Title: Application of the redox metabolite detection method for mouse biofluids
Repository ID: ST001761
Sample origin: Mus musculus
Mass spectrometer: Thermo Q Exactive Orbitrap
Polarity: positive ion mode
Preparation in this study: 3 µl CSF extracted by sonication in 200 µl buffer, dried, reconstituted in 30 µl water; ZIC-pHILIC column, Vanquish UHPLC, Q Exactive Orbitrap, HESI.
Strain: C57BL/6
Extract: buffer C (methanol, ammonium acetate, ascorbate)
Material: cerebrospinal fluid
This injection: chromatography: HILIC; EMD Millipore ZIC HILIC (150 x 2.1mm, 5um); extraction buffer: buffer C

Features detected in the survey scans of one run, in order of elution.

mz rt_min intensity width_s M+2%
482.404 11.50 2.1e4 18 -
150.112 11.50 2.1e4 13 -
193.122 11.50 1.8e4 24 -
383.093 11.54 8.4e4 44 -
405.074 11.54 5.9e4 66 -
178.035 11.54 3.3e4 66 -
464.143 11.54 3.3e4 44 -
164.136 11.54 3.0e4 57 -
236.113 11.54 2.3e4 15 -
332.005 11.54 2.2e4 11 -
158.118 11.54 2.1e4 11 -
148.025 11.54 2.0e4 11 -
190.924 11.54 1.9e4 9 -
215.973 11.54 1.9e4 9 -
322.294 11.54 1.9e4 15 -
117.102 11.54 1.7e4 20 -
190.034 11.58 8.3e4 55 -
408.062 11.58 6.3e4 18 -
134.966 11.58 5.1e4 22 -
226.097 11.58 2.9e4 96 -
382.109 11.58 2.8e4 44 -
180.044 11.58 2.7e4 31 -
612.180 11.58 2.7e4 103 -
181.122 11.58 2.5e4 28 -
185.154 11.58 2.4e4 26 -
230.139 11.58 1.7e4 11 -
391.035 11.61 8.5e4 20 -
211.019 11.61 8.0e4 18 -
255.008 11.61 7.1e4 20 -
82.014 11.61 4.6e4 340 -
374.885 11.61 4.4e4 13 -
258.937 11.61 3.1e4 15 -
472.946 11.61 3.1e4 9 -
156.138 11.61 2.8e4 112 -
180.110 11.61 2.6e4 63 -
385.027 11.61 2.6e4 22 -
166.097 11.61 2.5e4 13 -
413.017 11.61 2.3e4 15 -
197.023 11.61 2.3e4 15 -
189.148 11.61 2.2e4 33 -
540.130 11.61 1.9e4 22 -
141.066 11.61 1.9e4 13 -
314.146 11.61 1.8e4 13 -
174.998 11.65 1.1e5 18 -
281.953 11.65 1.0e5 15 -
211.002 11.65 8.7e4 20 -
352.903 11.65 8.3e4 15 -
141.051 11.65 8.1e4 445 -
208.045 11.65 7.1e4 81 -
193.008 11.65 6.4e4 18 -
253.103 11.65 6.0e4 68 -
252.029 11.65 5.3e4 20 -
366.985 11.65 4.9e4 18 -
410.030 11.65 4.3e4 15 -
265.975 11.65 4.0e4 15 -
236.051 11.65 3.9e4 15 -
358.920 11.65 3.7e4 13 -
344.991 11.65 3.6e4 9 -
464.881 11.65 3.5e4 13 -
403.305 11.65 2.7e4 31 -
172.922 11.65 2.6e4 18 -
360.968 11.65 2.5e4 9 -
358.908 11.65 2.4e4 13 -
150.931 11.65 2.4e4 13 -
217.107 11.65 2.1e4 9 -
239.128 11.65 2.0e4 22 -
307.076 11.69 8.0e4 15 -
225.071 11.69 7.3e4 50 -
232.984 11.69 5.3e4 24 -
268.925 11.69 4.7e4 22 -
603.141 11.69 4.4e4 26 -
229.013 11.69 3.9e4 11 -
248.919 11.69 3.6e4 18 -
380.902 11.69 3.4e4 13 -
336.926 11.69 3.1e4 13 -
175.144 11.69 3.1e4 13 -
620.435 11.69 2.7e4 9 -
169.086 11.69 2.5e4 46 -
303.935 11.69 2.5e4 18 -
150.940 11.69 2.0e4 11 -
269.037 11.72 6.3e4 20 -
287.957 11.72 2.6e4 13 -
329.060 11.72 2.5e4 18 -
291.019 11.72 2.5e4 13 -
200.164 11.72 2.2e4 28 -
118.065 11.72 2.0e4 11 -
535.265 11.72 1.8e4 9 -
448.349 11.72 1.7e4 13 -
221.149 11.76 3.5e4 13 -
374.957 11.76 2.6e4 11 -
322.076 11.76 2.4e4 26 -
193.122 11.76 2.3e4 15 -
101.071 11.76 2.2e4 9 -
124.041 11.76 2.1e4 31 -
118.050 11.76 2.0e4 9 -
163.112 11.76 1.7e4 9 -
641.148 11.80 9.3e4 15 -
217.007 11.80 5.9e4 28 -
310.086 11.80 4.7e4 11 -
276.897 11.80 3.1e4 13 -
289.925 11.80 2.6e4 9 -
191.958 11.80 2.6e4 22 -
348.055 11.80 2.2e4 11 -
190.924 11.80 2.1e4 9 -
203.143 11.80 1.9e4 31 -
375.053 11.80 1.7e4 11 -
613.158 11.83 1.2e5 15 -
139.018 11.83 1.1e5 33 -
475.082 11.83 4.3e4 33 -
150.027 11.83 2.8e4 226 -
635.140 11.83 2.8e4 15 -
236.113 11.83 2.8e4 18 -
759.220 11.83 2.0e4 31 -
196.941 11.83 1.9e4 11 -
262.887 11.87 1.1e5 13 -
260.001 11.87 5.6e4 15 -
284.869 11.87 3.6e4 11 -
180.894 11.87 3.5e4 18 -
224.979 11.87 3.3e4 11 -
149.071 11.87 2.8e4 42 -
244.023 11.87 2.7e4 15 -
186.149 11.87 2.7e4 94 -
294.227 11.87 2.4e4 26 -
532.384 11.87 2.3e4 13 -
236.985 11.87 2.2e4 13 -
332.005 11.87 2.0e4 15 -
618.164 11.87 2.0e4 9 -
415.211 11.87 1.9e4 22 -
312.167 11.87 1.9e4 33 -
240.142 11.87 1.8e4 42 -
154.086 11.87 1.8e4 9 -
166.097 11.87 1.8e4 9 -
489.002 11.87 1.7e4 9 -
218.974 11.91 3.8e4 15 -
183.965 11.91 2.9e4 15 -
445.119 11.91 2.9e4 79 -
241.154 11.91 2.4e4 15 -
122.060 11.91 2.3e4 28 -
202.997 11.91 1.8e4 13 -
237.169 11.91 1.8e4 11 -
476.394 11.91 1.7e4 11 -
223.945 11.91 1.7e4 13 -
365.101 11.94 1.0e5 18 -
601.125 11.94 5.0e4 15 -
240.956 11.94 4.1e4 15 -
98.984 11.94 3.9e4 55 -
239.922 11.94 3.8e4 13 -
204.913 11.94 3.2e4 15 -
506.029 11.94 2.7e4 11 -
173.165 11.94 2.6e4 42 -
172.097 11.94 2.1e4 18 -
195.138 11.94 1.7e4 28 -
411.014 11.94 1.7e4 18 -
389.032 11.98 9.5e4 18 -
408.062 11.98 6.1e4 15 -
280.104 11.98 3.1e4 42 -
173.154 11.98 2.9e4 105 -
409.183 11.98 2.4e4 35 -
535.264 11.98 1.8e4 15 -
180.086 12.02 6.4e4 44 -
268.190 12.02 2.6e4 53 -
329.059 12.02 2.5e4 11 -
327.252 12.02 1.8e4 9 -
120.089 12.02 1.8e4 13 -
236.998 12.05 7.9e4 31 -
203.150 12.05 7.7e4 22 -
215.016 12.05 7.3e4 18 -
406.058 12.05 5.6e4 39 -
278.012 12.05 4.0e4 18 -
246.001 12.05 3.7e4 66 -
401.103 12.05 3.1e4 20 -
190.050 12.05 2.4e4 18 -
116.053 12.05 2.3e4 31 -
550.217 12.05 1.9e4 9 -
297.056 12.09 7.0e4 22 -
208.093 12.09 4.8e4 33 -
256.030 12.09 3.8e4 22 -
274.040 12.09 3.8e4 18 -
197.017 12.09 2.4e4 9 -
251.070 12.09 2.2e4 20 -
79.021 12.09 2.2e4 15 -
203.143 12.09 2.0e4 11 -
177.039 12.12 1.0e5 7 -
131.162 12.12 3.2e4 48 -
111.055 12.12 3.2e4 50 -
576.409 12.12 3.0e4 20 -
438.378 12.12 2.9e4 39 -
204.087 12.12 2.7e4 11 -
169.133 12.12 2.6e4 33 -
415.042 12.12 2.6e4 9 -
109.101 12.12 2.5e4 28 -
138.091 12.12 2.5e4 37 -
304.299 12.12 2.4e4 9 -
488.357 12.12 2.4e4 18 -
482.405 12.12 2.4e4 13 -
121.040 12.12 2.3e4 13 -
557.246 12.12 2.3e4 13 -
253.103 12.12 2.3e4 9 -
203.183 12.12 2.2e4 20 -
526.430 12.12 2.0e4 9 -
